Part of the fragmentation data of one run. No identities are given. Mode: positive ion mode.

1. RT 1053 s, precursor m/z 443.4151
medium: m/z 441.2308 427.1604 426.4077 425.2827 399.1496 397.9398 397.2147 387.3157 375.0571 371.1579 367.2747 313.1832 306.8483 294.9648
large: m/z 385.3637 363.1860 311.1735 261.0730

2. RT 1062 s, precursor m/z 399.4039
small: m/z 393.7405 380.0671
medium: m/z 381.1378 369.7834 364.0847 341.2393 327.2269 312.3044 283.3414 269.0633 263.0553 226.2722 198.9773 149.1747 147.0604
large: m/z 311.2534 299.0764 296.2210

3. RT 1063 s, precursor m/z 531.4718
medium: m/z 515.0228 514.2837 513.3997 512.3892 511.9897 509.7503 487.1248 486.3163 484.2682 483.6528 475.2101 411.3947 383.0531
large: m/z 529.4082 515.3160 485.2884 473.2518 349.1403

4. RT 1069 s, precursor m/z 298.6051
small: m/z 279.7292 279.0171 258.1143 228.1150
medium: m/z 269.8968 263.1780 256.0531 242.2403 238.1470 235.2717 173.0531 141.9580 100.1157
large: m/z 268.3253 170.9897 145.1467

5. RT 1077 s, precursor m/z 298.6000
medium: m/z 285.1905 283.9851 282.9748 276.2793 255.7718 251.9596 235.1470 219.1462 193.2127 191.1158 180.1780 151.9904 141.9590 137.1160
large: m/z 284.8668 281.0979 256.1715

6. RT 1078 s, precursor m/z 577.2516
small: m/z 561.2651 560.3757 559.2667 558.8235 558.2405 535.8522 531.5220 516.7719 505.1782 455.3755 345.1637 313.1848 265.2319 263.2560 249.9594 210.2252 173.1779
large: m/z 575.3301

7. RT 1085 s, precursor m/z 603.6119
medium: m/z 593.1160 587.4874 587.2625 586.7613 582.1714 558.8943 548.9906 545.8038 541.4031 530.3643 524.0444 519.5689 510.6779 459.5618 437.2582 400.0531 351.1781
large: m/z 585.1121

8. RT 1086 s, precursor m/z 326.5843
small: m/z 323.0843 285.2417 282.0532 280.7095 270.9593 270.3031 253.1782 250.9010 205.0529 192.2096 183.2047 178.8968
medium: m/z 307.1109 304.1787 284.8030 281.0861 187.1467
large: m/z 186.1486

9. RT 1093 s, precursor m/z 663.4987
small: m/z 647.3704 646.2150 622.5068 607.0188 591.1039 549.5073 496.3281 496.1156 481.1861 412.2194 336.1073
medium: m/z 608.2996 552.2325 549.1718 543.3605 495.2169
large: m/z 607.2845 551.2711

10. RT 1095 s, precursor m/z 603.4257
large: m/z 593.3134 584.2336 583.8633 580.9523 561.6469 558.5886 539.4436 528.0844 523.3123 503.2070 477.4502 447.6510 406.4175 365.3029 341.2531 210.0597 183.1467 172.0531

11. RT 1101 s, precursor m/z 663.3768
small: m/z 661.4216 648.4893 647.3270 643.5784 628.7337 605.3948 582.3355 552.2166 549.2164 545.3566 449.2669 336.1087
medium: m/z 608.2817 607.3176 544.3502 495.2768
large: m/z 551.2580 543.3552

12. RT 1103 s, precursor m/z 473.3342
medium: m/z 455.2132 454.4854 444.0999 413.1732
large: m/z 465.1330 450.7774 450.5019 449.2717 444.8900 436.6808 431.4204 430.3870 428.0050 415.3168 406.0589 391.2093 360.1958 310.0229

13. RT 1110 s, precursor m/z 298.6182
medium: m/z 286.9282 281.1136 280.0693 274.7517 256.8338 255.8298 255.0777 253.3031 247.1155 238.9882 197.0462 191.2409 179.1156 174.0532 156.0762
large: m/z 279.1024 272.7720 199.9356

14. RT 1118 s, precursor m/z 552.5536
small: m/z 523.4090 522.9810 502.4732 495.5614 494.8594 493.8290 491.9979 491.2229 490.5809 490.3303 488.9495 474.7559 359.8926
medium: m/z 523.9794 492.2527 491.0143 473.2026
large: m/z 361.8332

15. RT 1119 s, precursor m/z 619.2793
small: m/z 602.0028 594.5564 590.6009 589.2264 588.3087 575.0121 573.6357 572.5454 570.6173 560.3044 536.6428 532.6644 501.3381 475.9747
medium: m/z 574.5234 539.2754 500.2838
large: m/z 499.3404

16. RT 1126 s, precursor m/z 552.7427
small: m/z 522.1948 504.1870 495.3703 494.7521 493.9744 473.3753 455.1248 453.1159 376.2093 289.8940
medium: m/z 523.6796 495.6580 493.3397 492.8024 491.8504 490.8518 489.6822
large: m/z 361.8578

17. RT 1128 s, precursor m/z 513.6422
medium: m/z 508.4468 504.3093 492.8353
large: m/z 505.7561 505.3879 493.3734 492.5361 492.1385 491.7711 490.7305 486.9981 486.6808 486.2655 474.8904 473.9826 472.8776 471.0913 453.0991

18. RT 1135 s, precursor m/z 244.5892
small: m/z 221.1868 220.9352 213.1468 203.8651 202.0266 199.1158 187.2093 174.0500 170.8032 155.0528
medium: m/z 234.0847 228.9077 225.2429 216.2095 215.1660 186.2001 120.0027
large: m/z 172.9716

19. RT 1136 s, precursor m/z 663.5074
small: m/z 651.3043 647.3408 640.5694 638.4995 617.4052 616.3883 615.9136 608.4102 608.1554 603.1802 597.9061 589.0583 552.1482 551.4492
medium: m/z 543.3246 495.1792
large: m/z 607.2801 551.3049

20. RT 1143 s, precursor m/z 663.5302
small: m/z 646.4279 636.6467 617.2415 609.2784 607.7151 605.4596 598.4597 581.0563 556.4290 554.2407 553.1777 496.4626 496.1945
medium: m/z 608.3462 552.3578 495.2984
large: m/z 607.2667 551.2360

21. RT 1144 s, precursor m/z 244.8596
small: m/z 225.8657 222.0481 201.7717 201.0524 189.1469 161.1462 157.9587 157.1103 135.0782
medium: m/z 219.7720 215.0481 197.1151 186.1557 173.0460 120.1011
large: m/z 216.9807

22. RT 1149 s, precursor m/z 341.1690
medium: m/z 323.3655 297.0532 294.0547 267.1793 163.0765 161.0635 137.1153 123.0835
large: m/z 321.9595 304.2094 303.1780 266.2365 265.1671 247.2027 231.2738 229.1650 213.1156 212.1780

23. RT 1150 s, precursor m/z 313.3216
medium: m/z 302.8791 293.9281 290.8657 282.3344 272.8968 270.8345 266.0302 257.1682 255.1253 239.2722 225.0217 221.2066 131.0531
large: m/z 193.0529 151.0316 137.0595 124.0802 123.1216

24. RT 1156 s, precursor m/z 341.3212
medium: m/z 323.1960 322.1376 308.0224 304.2093 277.1474 269.2405 265.2302 229.2407 213.0842 153.0842 125.0874 123.0764 109.0840
large: m/z 314.8561 257.2405 165.0378 149.0405 111.1467

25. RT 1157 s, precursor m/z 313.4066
medium: m/z 289.7405 277.0840 252.9599 214.9905 141.1471
large: m/z 297.2409 295.7095 295.1902 269.2407 265.8347 256.0531 239.1065 238.1754 219.9610 202.1466 135.1468 125.1315 123.0703

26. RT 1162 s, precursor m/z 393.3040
small: m/z 377.0757 370.1157 348.0260 336.2589 166.9647
medium: m/z 376.3079 269.0679 268.2542 266.1571 252.0443 251.1396 249.0400 226.0981 210.9993 179.0532 173.0532
large: m/z 268.1231 267.1523

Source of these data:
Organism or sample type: Fungi
Instrument: amaZon X
Preparation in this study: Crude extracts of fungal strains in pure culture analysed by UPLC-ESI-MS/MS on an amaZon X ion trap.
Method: UPLC-ESI-MS/MS, amaZon X
Setting: root endosphere isolate
Material: crude extract of pure fungal culture
Study: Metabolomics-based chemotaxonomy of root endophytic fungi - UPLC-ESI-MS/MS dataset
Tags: Endophytes, Fungi
MassIVE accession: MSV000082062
